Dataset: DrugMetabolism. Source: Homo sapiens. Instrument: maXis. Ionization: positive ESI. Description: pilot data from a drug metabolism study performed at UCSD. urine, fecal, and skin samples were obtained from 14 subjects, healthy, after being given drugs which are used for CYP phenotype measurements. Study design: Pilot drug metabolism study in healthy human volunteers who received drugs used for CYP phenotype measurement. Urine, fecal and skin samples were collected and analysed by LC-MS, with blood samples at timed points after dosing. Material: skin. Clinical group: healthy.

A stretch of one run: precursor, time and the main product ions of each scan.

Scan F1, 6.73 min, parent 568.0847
main peaks at m/z 108.0823 115.0718 117.0890 137.1034 166.1222 175.1332 233.1711 234.1857 411.3640 485.3818 486.3899.
other peaks at m/z 109.0876 176.1305 309.2391 337.1095 349.2477 367.2641 412.3822 484.9931 487.3937 565.4825 565.5737.

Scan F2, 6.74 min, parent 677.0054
main peaks at m/z 337.1034 365.1356 366.1426.
other peaks at m/z 338.1047.

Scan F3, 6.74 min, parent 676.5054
main peaks at m/z 337.1041 365.1367 366.1385.
other peaks at m/z 115.1077 117.0887 173.1525 175.1332 338.1127.

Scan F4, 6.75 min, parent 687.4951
main peaks at m/z 99.0768 108.0819 115.0715 115.1072 117.0883 137.1050 157.1213 166.1262 175.1307 233.1757 291.2176.
other peaks at m/z 87.0399 101.0925 173.1524 186.1215 195.1470 204.1528 214.1533 215.1474 224.1679 309.2252 447.2862.

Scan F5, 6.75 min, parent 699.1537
main peaks at m/z 81.0270 99.0785 108.0797 117.0900 175.1341 186.1211 215.1417 228.8162 233.1734 267.1826 283.2576 331.2222 409.2713 438.2877 496.3258 496.8272 505.3341 525.3370 525.8525 553.8621 554.3663 697.5597.

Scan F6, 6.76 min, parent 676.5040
main peaks at m/z 117.0885 337.1058 365.1363.
other peaks at m/z 115.1090 173.1535 175.1321 176.1350 233.1717 291.2182 338.1025 366.1414.

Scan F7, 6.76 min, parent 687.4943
main peaks at m/z 87.0389 99.0772 101.0923 108.0823 115.0723 115.1102 117.0884 137.1043 157.1219 166.1266 173.1521 175.1319 185.1341 204.1549 233.1746 234.1757 349.2549 483.3548 685.4333.
other peaks at m/z 118.0900 291.2133 425.3051.

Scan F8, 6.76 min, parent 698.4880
main peaks at m/z 247.8273 267.1764 351.2296 380.2511 438.2843 698.4866.
other peaks at m/z 81.0304 101.0907 117.0868 175.1335 186.1196 233.1762 248.1595 306.2185 389.2463 496.8204 525.8554 554.3755 621.4147 632.4436 679.4596 695.9984.

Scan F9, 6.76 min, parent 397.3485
main peaks at m/z 395.3695 397.3500.
other peaks at m/z 85.0967 86.1031 116.9641 121.0903 125.1294 130.0844 131.0845 133.0944 134.0998 147.1149 149.1331 171.1251 187.1451 197.0638 201.1577 325.0923 329.9944 331.1741 367.9958 395.1794.

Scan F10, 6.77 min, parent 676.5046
main peaks at m/z 115.1083 337.1038 365.1370 366.1395.
other peaks at m/z 117.0885 173.1519 175.1314 233.1768 291.2144 338.1091.

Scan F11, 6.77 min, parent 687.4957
main peaks at m/z 99.0770 101.0936 108.0819 115.0718 115.1089 117.0881 137.1044 166.1260 173.1538 175.1319 195.1492 233.1747 291.2163 349.2609.
other peaks at m/z 87.0398 157.1186 173.1145 186.1224 214.1574 231.1926 407.3028 685.4431.

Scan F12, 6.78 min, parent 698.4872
main peaks at m/z 267.1757 698.4890.
other peaks at m/z 117.0877 157.0973 214.1534 215.1494 233.1742 273.1841 302.2193 342.2295 380.2409 389.2436 409.2630 438.2878 438.7876 447.2925 496.8326 505.3358 525.3477 621.4286 679.4510 696.0092.

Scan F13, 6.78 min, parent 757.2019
main peaks at m/z 99.0759 101.0927 117.0887 166.1267 186.1208 247.8287 267.1783 273.1938 409.2711 409.7646 438.2870 438.7888 496.3601 505.3341 525.3560 554.3691 563.3769 679.4622 728.5202 737.5052 753.6148 754.6183.

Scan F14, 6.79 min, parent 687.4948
main peaks at m/z 87.0405 108.0829 115.0728 117.0884 137.1057 157.1198 166.1256 173.1543 175.1320 233.1745 243.1764 291.2155.
other peaks at m/z 99.0781 101.0912 115.1100 176.1376 185.1327 186.1216 195.1481 204.1528 214.1506 309.2258.

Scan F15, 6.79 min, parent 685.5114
main peaks at m/z 81.0251 99.0764 101.0936 108.0820 115.0719 115.1079 117.0878 137.1045 157.1227 166.1264 173.1557 175.1314 176.1340 195.1467 214.1521 233.1741 291.2179.
other peaks at m/z 87.0405 185.1343 301.2227 367.2629 541.3925.

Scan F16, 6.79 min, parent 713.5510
main peaks at m/z 711.5748 713.5549.
other peaks at m/z 108.0848 115.0725 117.0835 137.1013 175.1325 184.9851 195.8004 218.7441 233.1794 235.1586 368.2278 396.7828 397.2687 399.7648 505.3286 679.4617 680.4813 710.4633 710.5775 710.6270.

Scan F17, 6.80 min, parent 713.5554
main peaks at m/z 711.5637 713.5531.
other peaks at m/z 108.0839 117.0866 137.1004 137.1294 173.1526 175.1335 215.1514 228.2011 233.1776 291.2096 298.8922 365.1422 399.2684 505.3309 534.3616 709.5934 710.6953 711.1233 711.5989 711.8049.

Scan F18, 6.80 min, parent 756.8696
main peaks at m/z 99.0759 175.1293 186.1231 227.1996 233.1727 247.8328 287.1865 305.8723 325.2254 409.2694 409.7690 429.2803 438.2848 447.2974 467.3068 467.8110 505.3308 525.3455 563.3747 737.4924 753.6101 754.6484.

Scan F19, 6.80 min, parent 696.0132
main peaks at m/z 81.0259 87.0382 99.0767 108.0795 117.0890 157.1062 166.1275 173.1141 177.1181 186.1249 233.1725 267.1785 389.2495 409.2673 438.7904 447.2914 496.3351 505.3540 563.3705 617.4560 621.4189 661.4568.

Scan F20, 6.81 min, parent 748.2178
main peaks at m/z 87.0385 99.0773 101.0929 108.0839 115.0741 117.0881 137.1048 157.1175 166.1263 175.1290 186.1242 195.1485 204.1545 215.1469 224.1725 233.1749 273.1906 291.2221 331.2290 427.2985 505.3344 679.4619.

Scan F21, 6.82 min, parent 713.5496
main peaks at m/z 711.5806 713.5528.
other peaks at m/z 117.0900 137.1038 175.1327 195.1490 215.1610 227.1943 231.1923 233.1778 262.1967 291.2130 302.2209 427.8073 447.3025 621.4228 679.4755 709.5985 710.4577 710.8143 711.4726 711.8060.

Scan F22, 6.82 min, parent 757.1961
main peaks at m/z 157.1026 157.1209 186.1216 215.1467 233.1764 244.1656 247.8284 248.1702 267.1812 273.1906 305.8706 409.2680 438.2862 445.2488 466.8123 467.3145 496.3438 525.3481 525.8478 554.3740 737.4981 753.6237.

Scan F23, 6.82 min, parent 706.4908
main peaks at m/z 175.1299 365.1367 366.1419 706.4831.
other peaks at m/z 108.0817 115.0713 115.1093 117.0884 166.1248 227.1982 233.1740 234.1786 283.2623 367.1524 380.2447 405.2842 505.3317 704.4986.

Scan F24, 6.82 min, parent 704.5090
main peaks at m/z 175.1329 365.1374.
other peaks at m/z 108.0824 115.0732 137.1062 166.1282 227.2014 232.1097 232.8015 233.1769 261.1336 283.2602 290.1545 366.1381 381.2505 409.2640 444.7477 467.3184 668.1710.

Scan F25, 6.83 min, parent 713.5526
main peaks at m/z 711.5724 713.5538.
other peaks at m/z 87.0391 115.0706 117.0866 157.1146 161.1279 175.1293 185.1326 215.1441 233.1720 337.0995 447.2974 561.3593 563.3674 621.4197 680.4799 710.1444 710.4610 710.5984 711.1368 711.4181.

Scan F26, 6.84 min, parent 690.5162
main peaks at m/z 87.0410 99.0752 101.0934 108.0811 115.1090 117.0876 137.1050 166.1282 173.1543 175.1335 185.1320 186.1262 195.1475 195.8020 215.1491 227.1994 233.1752 389.2499 447.2954 505.3295 563.3705 679.4658.

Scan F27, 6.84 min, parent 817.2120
main peaks at m/z 115.0720 117.0873 137.0966 149.0418 157.1205 175.1320 204.1520 233.1779 239.0946 240.0978 281.0502 285.0102 295.1038 299.0623 337.1025 355.0709 356.0713 357.0721 415.0446 429.0991 764.1980 815.6171.

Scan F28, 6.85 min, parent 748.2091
main peaks at m/z 99.0776 101.0930 108.0826 117.0877 137.1040 166.1275 175.1298 176.1338 206.1400 215.1467 224.1660 233.1735 235.1597 273.1912 291.2164 298.8758 389.2427 447.2931 563.3768 603.4166 621.4165 737.5060.

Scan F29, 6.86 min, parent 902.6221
main peaks at m/z 902.6218.
other peaks at m/z 117.0863 159.1088 166.1235 186.1253 273.1824 342.2892 389.2639 390.2678 395.3825 487.3346 512.0231 539.8631 563.3865 621.4182 687.0938 706.4769 787.1982 898.1016 899.6720 900.1480 900.6423.

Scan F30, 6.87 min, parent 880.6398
main peaks at m/z 99.0766 101.0932 108.0827 115.0733 117.0877 137.1048 157.1189 166.1250 175.1307 204.1538 233.1749 234.1810 262.1943 291.2159 320.2366 541.3936.
other peaks at m/z 159.1366 173.1178 195.1504 231.1608 309.2182 657.4931.

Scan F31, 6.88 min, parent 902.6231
main peaks at m/z 902.6190.
other peaks at m/z 81.0296 99.0753 215.1624 229.1440 235.1669 235.1808 330.2003 498.3352 505.3376 551.4652 563.3831 679.4788 773.5842 850.8947 894.5573 899.6356 899.6887 899.9501 900.1500 900.6446 900.9673.

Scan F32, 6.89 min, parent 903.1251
main peaks at m/z 901.6187 903.1207.
other peaks at m/z 87.0440 99.0753 159.1440 175.1302 189.1751 191.0242 272.2112 273.1458 331.2274 387.2365 563.3707 621.4122 835.5798 895.2552 899.6075 899.6555 899.7019 900.1317 900.6382 901.1483.

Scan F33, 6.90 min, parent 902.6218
main peaks at m/z 902.6198.
other peaks at m/z 117.0874 166.1270 175.1361 187.1319 233.1792 244.1641 248.2411 360.2485 447.2937 511.3712 563.3745 621.9534 737.5054 738.5096 892.1194 899.6268 899.6906 899.9670 900.1475 900.6391 900.6823.

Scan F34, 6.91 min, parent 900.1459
main peaks at m/z 157.1020 171.1178 175.1294 186.1222 206.1321 233.1640 261.1320 315.0920 320.2394 332.2289 335.8239 367.2704 474.7894 505.3500 563.3848 677.4461 679.4546 737.5226 853.5569 876.0316 898.1672 900.1424.

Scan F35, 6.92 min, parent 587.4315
main peaks at m/z 87.0403 108.0827 115.0733 117.0861 137.1060 157.1203 166.1243 175.1315 233.1732 558.0223.
other peaks at m/z 99.0760 101.0914 204.1566 231.1604 251.1918 262.1916 291.2170 349.2561 367.2840 411.3806 483.3553 584.4649.

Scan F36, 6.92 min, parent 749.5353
main peaks at m/z 99.0784 101.0921 108.0829 115.0732 117.0868 137.1046 157.1225 166.1266 175.1309 186.1237 195.1477 196.1455 233.1753 291.2219 318.2337 331.2111 389.2480 456.8292 505.3445 514.8596 679.4663 737.5054.

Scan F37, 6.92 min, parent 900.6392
main peaks at m/z 99.0793 115.0688 186.1221 216.0428 233.1758 244.1686 251.1854 254.1394 291.2200 447.3005 505.3442 563.3822 589.3771 621.4135 650.0493 677.4456 679.4479 795.5413 821.7077 892.6553 898.6611 900.6384.

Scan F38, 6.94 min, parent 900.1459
main peaks at m/z 99.0770 117.0886 157.1211 175.1288 186.1262 232.1737 255.2291 291.2123 302.2038 505.3717 563.3771 621.4062 661.4678 679.4558 680.4543 737.5062 738.5092 795.5355 796.5284 877.1910 897.7199 900.1461.

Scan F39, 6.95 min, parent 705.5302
main peaks at m/z 117.0890 175.1318 365.1362 366.1409.
other peaks at m/z 108.0830 115.0719 115.1053 166.1258 173.1509 233.1753 283.2659 667.4258.

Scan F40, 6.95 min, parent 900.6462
main peaks at m/z 99.0706 115.0713 117.0912 135.1197 157.0995 159.1358 206.1393 215.1433 233.1746 244.1628 340.2257 438.2733 505.3315 507.3391 563.3677 679.4725 737.4857 778.5443 796.5540 867.5163 897.6904 900.6456.

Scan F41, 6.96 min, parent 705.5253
main peaks at m/z 117.0884 175.1324 233.1747 365.1362 366.1401.
other peaks at m/z 87.0389 101.0936 108.0812 115.0722 115.1092 137.1061 155.0779 157.1192 166.1273 173.1533 176.1339 204.1539 291.2182 349.2560 367.2751.

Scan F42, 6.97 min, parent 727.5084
main peaks at m/z 725.5265 725.5852 727.5054.
other peaks at m/z 115.1104 152.0975 154.9752 173.1533 195.1391 196.9807 202.2308 261.1317 271.1659 419.2024 455.2632 526.3441 664.4545 665.4500 724.5291 724.8008 725.0378 725.1456 725.5004.

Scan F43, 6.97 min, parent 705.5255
main peaks at m/z 117.0882 175.1303 233.1751 365.1361 366.1418.
other peaks at m/z 99.0776 101.0930 115.0725 115.1072 166.1259 173.1553 204.1481 291.2090 698.4852 703.5114.

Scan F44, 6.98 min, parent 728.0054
main peaks at m/z 725.4960 725.5975 728.0114.
other peaks at m/z 115.0571 115.1188 173.1512 214.1564 247.0494 271.1566 281.2468 429.3730 543.4649 561.4787 608.4040 662.5814 664.4680 665.5361 685.4394 695.6857 696.9177 708.5672 724.4296.

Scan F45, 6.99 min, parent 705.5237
main peaks at m/z 117.0877 175.1328 365.1357 366.1416.
other peaks at m/z 99.0844 101.0949 115.0722 115.1084 116.1158 137.1054 173.1537 176.1355 204.1518 231.1978 233.1720 283.2653 291.2169 466.3591 657.4859 703.5212.

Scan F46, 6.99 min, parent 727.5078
main peaks at m/z 725.4914 727.5028.
other peaks at m/z 108.0832 117.0837 167.1331 173.1550 175.1300 179.1270 195.1436 239.0965 309.2803 309.3238 310.2911 330.2393 664.4449 724.8188 725.0311 725.1636 725.4349 725.5948 725.6534 725.8376.

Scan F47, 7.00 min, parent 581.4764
main peaks at m/z 581.4767.
other peaks at m/z 177.1192 189.1121 205.0436 206.1407 227.2269 228.2029 267.1581 333.0249 337.1295 395.0820 395.3615 411.3678 438.2910 467.8186 469.9765 494.0287 519.5329 534.0776 558.0248 578.6565 579.6635.

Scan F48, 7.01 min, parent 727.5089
main peaks at m/z 725.5052 727.5113.
other peaks at m/z 105.0302 137.1053 175.1296 187.1520 243.1852 269.7247 292.1746 301.2219 309.2847 372.3729 396.9783 397.3992 608.3977 663.4732 664.4564 687.1954 724.5239 725.0272 725.5933 725.8323.

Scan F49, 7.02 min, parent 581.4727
main peaks at m/z 581.4774.
other peaks at m/z 87.0382 133.0834 137.0948 153.0458 173.1267 174.0845 189.1615 195.9962 203.1056 211.1339 227.1996 267.1765 280.2787 306.2419 380.2503 411.3623 483.3529 517.9725 539.2627 558.0223 579.4010.

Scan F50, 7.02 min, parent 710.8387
main peaks at m/z 365.1367 366.1395 707.5859 708.5761.
other peaks at m/z 101.0924 115.0751 117.0919 137.1046 143.1136 157.1225 175.1312 206.1402 215.1655 243.2045 273.1869 316.0975 331.7349 356.9207 386.0025 621.4203 707.5114.

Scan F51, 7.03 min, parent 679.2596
main peaks at m/z 337.1048 365.1356 366.1410.
other peaks at m/z 338.1048.

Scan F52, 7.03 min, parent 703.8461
main peaks at m/z 108.0821 115.1084 117.0893 233.1734 365.1372 366.1403.
other peaks at m/z 81.0675 137.1064 175.1305 231.1649 283.2518 291.2166 309.2806 320.2267 337.1076 349.2612 367.1393 367.2741 371.0916 425.3082 666.0165 701.5750.

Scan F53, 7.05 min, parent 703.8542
main peaks at m/z 117.0884 175.1324 233.1759 365.1369 366.1414.
other peaks at m/z 81.0262 87.0400 115.0718 115.1095 117.0666 137.1031 157.1164 173.1538 176.1305 186.1097 224.1689 231.1649 234.1766 276.7268 298.8754 349.2505 505.7421.

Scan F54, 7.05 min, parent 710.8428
main peaks at m/z 365.1367 366.1400 707.5790 708.5739.
other peaks at m/z 87.0361 115.0722 117.0885 117.9582 166.1209 175.1298 185.1205 195.1126 195.1482 233.1810 282.2432 311.3069 367.1442 387.3008 543.3820 563.3800 707.4948 708.5245.

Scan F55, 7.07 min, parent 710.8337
main peaks at m/z 365.1349 366.1400 707.5771 708.5864.
other peaks at m/z 115.0687 117.0851 137.1037 157.1003 157.1200 175.1332 204.1576 233.1789 273.1866 291.2134 337.2372 367.1406 447.2910 505.3442 677.4478 692.7027 707.5357 708.5320.

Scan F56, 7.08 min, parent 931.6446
main peaks at m/z 929.1653 931.6391.
other peaks at m/z 117.0909 156.0929 175.1283 186.1174 206.1372 215.1459 233.1719 406.1788 447.3006 501.3764 553.4999 587.3528 772.7602 793.5222 795.5378 813.8813 853.5800 928.5760 929.0782 929.6395.

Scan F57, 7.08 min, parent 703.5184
main peaks at m/z 117.0882 137.1050 166.1251 175.1320 233.1749 365.1339 366.1425.
other peaks at m/z 87.0400 99.0786 101.0945 108.0790 115.0721 159.1327 189.1620 224.1741 231.1648 235.2111 262.1950 291.2125 357.2242 425.3174 657.4655.

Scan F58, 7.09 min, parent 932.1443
main peaks at m/z 932.1439.
other peaks at m/z 177.1195 185.1229 214.1417 215.1482 233.1826 244.1588 302.2053 445.2794 496.3430 505.3464 545.3719 623.7533 689.4412 853.5776 927.6788 928.6644 929.1477 929.6799 930.1558 930.5068 930.6437.

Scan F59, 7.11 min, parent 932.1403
main peaks at m/z 929.1611 929.6663 932.1458.
other peaks at m/z 115.0731 117.0894 175.1363 229.1371 255.1598 272.1807 337.1075 388.2834 447.2967 505.3419 592.3976 679.4169 679.4621 680.4705 737.5040 795.5623 930.1675 930.3640 930.6384.

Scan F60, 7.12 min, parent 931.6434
main peaks at m/z 929.6692 931.6412.
other peaks at m/z 129.0637 157.1009 186.1238 215.1361 248.2402 309.2367 331.2012 332.2277 563.0431 679.4619 735.4885 737.4791 853.1108 853.5858 880.2657 911.5938 921.6574 923.5615 929.0411 929.1806.

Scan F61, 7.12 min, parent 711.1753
main peaks at m/z 108.0828 117.0852 137.1067 175.1347 233.1753 365.1339 366.1414 708.5814 709.5880.
other peaks at m/z 99.0774 115.0650 157.0998 176.1387 206.1349 215.1424 231.1593 273.1837 367.1406 389.2546 407.2983 690.6591 707.5736.

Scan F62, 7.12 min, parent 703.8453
main peaks at m/z 99.0765 108.0831 117.0862 175.1309 233.1767 291.2159 365.1345.
other peaks at m/z 79.0553 87.0396 137.1058 157.1143 166.1256 195.1469 224.1805 271.2015 305.8685 309.2245 366.1423 367.2640 425.3062 465.3359 618.0832.

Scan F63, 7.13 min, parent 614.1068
main peaks at m/z 87.0391 99.0781 108.0831 115.0714 117.0892 137.1016 157.1236 166.1252 175.1302 195.1480 195.8043 215.1453 224.1660 233.1832 273.1837 283.2623 291.2254 301.2030 302.2032 332.1862 447.2975 505.3457.
